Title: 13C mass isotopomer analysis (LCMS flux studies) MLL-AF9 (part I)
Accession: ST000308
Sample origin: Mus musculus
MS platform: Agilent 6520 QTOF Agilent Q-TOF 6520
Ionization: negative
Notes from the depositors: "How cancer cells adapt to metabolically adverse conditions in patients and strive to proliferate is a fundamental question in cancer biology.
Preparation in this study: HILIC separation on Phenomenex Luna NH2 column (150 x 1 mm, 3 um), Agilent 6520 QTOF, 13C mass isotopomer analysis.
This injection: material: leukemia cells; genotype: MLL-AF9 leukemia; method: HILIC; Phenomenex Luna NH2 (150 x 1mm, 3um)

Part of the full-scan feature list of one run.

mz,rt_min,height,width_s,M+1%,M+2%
451.296,16.51,1.2e3,12,-,-
636.242,16.52,1.6e3,18,-,-
190.017,16.52,1.5e3,8,-,-
309.009,16.54,2.0e3,7,-,-
162.837,16.54,1.7e3,39,-,-
125.024,16.54,1.2e3,8,-,-
82.066,16.56,4.9e3,12,-,-
445.015,16.57,3.2e3,9,22,14
369.020,16.57,2.9e3,6,18,-
350.049,16.57,2.6e3,10,-,-
404.998,16.57,2.3e3,8,-,-
374.973,16.59,5.4e3,17,21,14
170.044,16.59,3.0e3,13,-,-
353.004,16.59,2.1e3,10,-,-
425.015,16.59,2.1e3,9,-,-
225.006,16.59,1.9e3,11,-,-
450.947,16.59,1.3e3,14,-,-
160.042,16.61,2.2e3,13,-,-
230.012,16.61,1.5e3,9,-,-
404.129,16.61,1.4e3,8,-,-
407.003,16.61,1.3e3,9,35,-
466.997,16.61,1.2e3,9,-,-
529.286,16.61,1.2e3,22,55,-
113.015,16.62,4.6e3,12,13,-
425.089,16.62,3.1e3,13,36,28
154.995,16.62,3.0e3,15,-,-
663.048,16.62,1.3e3,9,34,-
87.008,16.64,3.9e3,11,-,-
299.005,16.64,1.8e3,7,-,-
67.019,16.64,1.4e3,11,-,-
196.034,16.64,1.2e3,14,-,-
85.029,16.66,4.7e3,11,-,-
195.031,16.66,3.8e3,14,-,-
371.973,16.69,5.4e3,17,-,-
410.083,16.69,2.5e3,14,-,-
636.250,16.69,1.5e3,6,-,-
176.041,16.69,1.2e3,15,-,-
197.038,16.69,1.2e3,15,-,-
621.036,16.71,4.2e3,11,26,-
324.024,16.71,1.5e3,8,-,-
